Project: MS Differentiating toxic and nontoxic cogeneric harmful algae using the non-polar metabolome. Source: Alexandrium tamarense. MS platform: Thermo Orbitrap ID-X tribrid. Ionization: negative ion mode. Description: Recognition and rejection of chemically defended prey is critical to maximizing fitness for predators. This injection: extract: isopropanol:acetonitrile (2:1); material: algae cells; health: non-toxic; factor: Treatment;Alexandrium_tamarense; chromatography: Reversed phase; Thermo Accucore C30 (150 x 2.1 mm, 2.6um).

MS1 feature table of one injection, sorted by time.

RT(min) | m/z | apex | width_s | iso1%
0.05 | 336.859 | 3.5e5 | 4 | 6
0.05 | 326.830 | 1.7e5 | 4 | -
0.14 | 205.840 | 2.8e5 | 9 | -
0.14 | 207.837 | 2.8e5 | 7 | -
0.14 | 215.869 | 2.7e5 | 7 | -
0.14 | 197.808 | 2.1e5 | 6 | -
0.14 | 219.846 | 1.7e5 | 13 | -
0.14 | 195.811 | 1.6e5 | 6 | -
0.14 | 217.866 | 1.5e5 | 8 | -
0.14 | 221.843 | 1.1e5 | 6 | -
0.14 | 349.944 | 1.1e5 | 7 | -
0.14 | 199.805 | 1.1e5 | 6 | -
0.14 | 225.897 | 1.0e5 | 8 | -
0.14 | 341.913 | 8.2e4 | 11 | -
0.14 | 339.916 | 7.7e4 | 7 | -
0.14 | 351.941 | 7.4e4 | 8 | -
0.25 | 168.836 | 1.6e5 | 38 | -
0.29 | 172.830 | 1.4e5 | 38 | -
0.31 | 170.833 | 2.5e5 | 38 | -
0.47 | 255.823 | 4.2e5 | 2 | -
0.47 | 164.836 | 4.0e5 | 2 | -
0.47 | 257.820 | 4.0e5 | 2 | -
0.47 | 339.916 | 3.8e5 | 2 | -
0.47 | 341.913 | 3.7e5 | 2 | -
0.47 | 207.837 | 3.1e5 | 2 | -
0.47 | 205.840 | 2.9e5 | 2 | -
0.47 | 219.846 | 2.6e5 | 2 | -
0.47 | 221.843 | 1.6e5 | 2 | -
0.47 | 299.866 | 1.4e5 | 2 | -
0.47 | 297.869 | 1.4e5 | 2 | -
0.47 | 343.910 | 1.3e5 | 4 | -
0.47 | 259.817 | 1.3e5 | 2 | -
0.47 | 209.834 | 1.0e5 | 2 | -
0.47 | 157.863 | 1.0e5 | 2 | -
0.47 | 351.942 | 8.9e4 | 2 | -
0.47 | 159.860 | 7.5e4 | 4 | -
0.65 | 158.975 | 1.6e5 | 34 | -
0.65 | 212.911 | 1.2e5 | 13 | -
0.65 | 200.859 | 7.2e4 | 9 | -
0.66 | 173.926 | 1.4e5 | 20 | -
0.68 | 209.834 | 4.1e5 | 2 | -
0.68 | 163.897 | 2.4e5 | 8 | -
0.68 | 154.869 | 2.2e5 | 2 | -
0.68 | 299.866 | 2.1e5 | 2 | -
0.68 | 297.869 | 2.1e5 | 2 | -
0.68 | 219.846 | 2.0e5 | 2 | -
0.68 | 167.834 | 1.7e5 | 2 | -
0.68 | 156.866 | 1.6e5 | 2 | -
0.68 | 221.843 | 1.2e5 | 2 | -
0.68 | 217.866 | 1.1e5 | 2 | -
0.68 | 165.894 | 8.6e4 | 2 | -
0.69 | 157.863 | 3.7e5 | 2 | -
0.69 | 158.847 | 2.9e5 | 3 | -
0.69 | 166.833 | 2.0e5 | 2 | -
0.69 | 330.916 | 8.3e4 | 2 | -
0.70 | 724.506 | 1.6e5 | 4 | -
0.70 | 196.911 | 9.2e4 | 3 | -
0.70 | 284.134 | 7.2e4 | 3 | -
0.71 | 226.966 | 4.4e5 | 9 | 12
0.71 | 340.946 | 2.6e5 | 8 | -
0.71 | 243.099 | 1.3e5 | 12 | -
0.71 | 388.876 | 1.1e5 | 2 | -
0.71 | 390.934 | 1.0e5 | 10 | -
0.71 | 275.960 | 9.0e4 | 8 | -
0.71 | 267.926 | 8.6e4 | 8 | -
0.72 | 454.927 | 2.2e5 | 8 | -
0.72 | 150.947 | 1.7e5 | 7 | -
0.72 | 232.998 | 1.6e5 | 11 | -
0.72 | 274.896 | 1.0e5 | 6 | -
0.72 | 341.947 | 9.9e4 | 4 | -
0.72 | 151.947 | 8.7e4 | 6 | -
0.72 | 551.849 | 7.3e4 | 4 | -
0.73 | 330.917 | 3.4e5 | 3 | 30
0.73 | 322.886 | 3.0e5 | 6 | -
0.73 | 594.842 | 2.0e5 | 5 | -
0.73 | 560.875 | 1.7e5 | 7 | 48
0.73 | 390.873 | 1.5e5 | 5 | -
0.73 | 466.797 | 1.2e5 | 5 | 33
0.73 | 438.864 | 1.2e5 | 5 | -
0.73 | 939.642 | 1.2e5 | 11 | 67
0.73 | 604.871 | 1.1e5 | 7 | 62
0.73 | 516.083 | 9.2e4 | 8 | -
0.73 | 380.912 | 9.0e4 | 5 | -
0.73 | 559.879 | 8.8e4 | 7 | -
0.73 | 351.819 | 8.2e4 | 5 | -
0.73 | 418.806 | 8.1e4 | 5 | -
0.73 | 585.231 | 7.7e4 | 6 | -
0.73 | 438.803 | 7.2e4 | 4 | -
0.74 | 470.834 | 4.5e5 | 6 | -
0.74 | 476.826 | 2.3e5 | 4 | 33
0.74 | 494.886 | 2.3e5 | 7 | 33
0.74 | 316.891 | 2.2e5 | 6 | -
0.74 | 152.973 | 1.9e5 | 6 | -
0.74 | 380.844 | 1.8e5 | 5 | 29
0.74 | 298.849 | 1.8e5 | 6 | 25
0.74 | 388.876 | 1.6e5 | 4 | -
0.74 | 266.865 | 1.5e5 | 5 | -
0.74 | 154.970 | 1.5e5 | 6 | -
0.74 | 217.030 | 1.4e5 | 10 | -
0.74 | 540.819 | 1.4e5 | 6 | 46
